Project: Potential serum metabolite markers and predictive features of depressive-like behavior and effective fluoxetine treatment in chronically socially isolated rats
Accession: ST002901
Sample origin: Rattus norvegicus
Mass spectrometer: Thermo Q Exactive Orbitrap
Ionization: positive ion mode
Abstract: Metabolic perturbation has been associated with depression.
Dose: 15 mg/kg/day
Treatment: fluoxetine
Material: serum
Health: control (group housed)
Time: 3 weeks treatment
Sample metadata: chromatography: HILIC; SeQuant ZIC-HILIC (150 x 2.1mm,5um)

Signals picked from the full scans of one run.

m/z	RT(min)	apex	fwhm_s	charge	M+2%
156.1015	6.90	3.0e4	107	-	-
716.5206	6.96	8.7e5	10	1	28
852.5571	6.96	8.5e5	17	1	27
301.1386	6.96	8.2e5	14	-	-
880.5884	6.96	6.2e5	20	1	14
885.5459	6.96	5.1e5	20	1	-
575.5017	6.96	4.0e5	17	1	-
603.5332	6.96	3.2e5	20	1	-
835.5306	6.96	2.7e5	17	1	-
857.5145	6.96	2.6e5	20	1	-
248.1234	6.96	2.5e5	14	-	-
231.0970	6.96	1.9e5	10	-	-
730.5715	6.96	1.8e5	20	1	-
796.5820	6.96	1.6e5	17	-	-
758.6027	6.96	1.2e5	20	1	-
792.5523	6.96	1.2e5	20	1	-
794.5655	6.96	8.4e4	34	1	-
325.1746	6.96	4.4e4	37	-	-
275.1745	7.02	7.6e5	13	1	-
444.3674	7.02	3.6e5	13	-	-
442.3516	7.02	3.0e5	17	1	-
764.5194	7.02	2.8e5	17	1	-
226.0890	7.02	1.7e5	13	-	-
577.5174	7.02	1.1e5	17	-	-
826.5411	7.02	9.1e4	17	-	-
597.4863	7.02	8.6e4	17	-	-
760.6159	7.02	6.3e4	17	-	-
160.0753	7.02	5.1e4	30	-	-
279.1694	7.07	1.3e6	13	-	-
262.2005	7.07	1.3e6	10	-	-
74.0963	7.07	1.1e6	27	1	-
192.1590	7.07	7.3e5	13	1	-
160.1328	7.07	4.9e5	20	-	-
108.0572	7.07	4.7e5	20	-	-
366.3354	7.07	4.0e5	76	-	-
267.2059	7.07	3.7e5	10	-	-
258.1692	7.07	3.6e5	17	-	-
370.3666	7.07	3.1e5	66	1	-
416.3359	7.07	3.0e5	13	-	-
187.0960	7.07	2.8e5	13	-	-
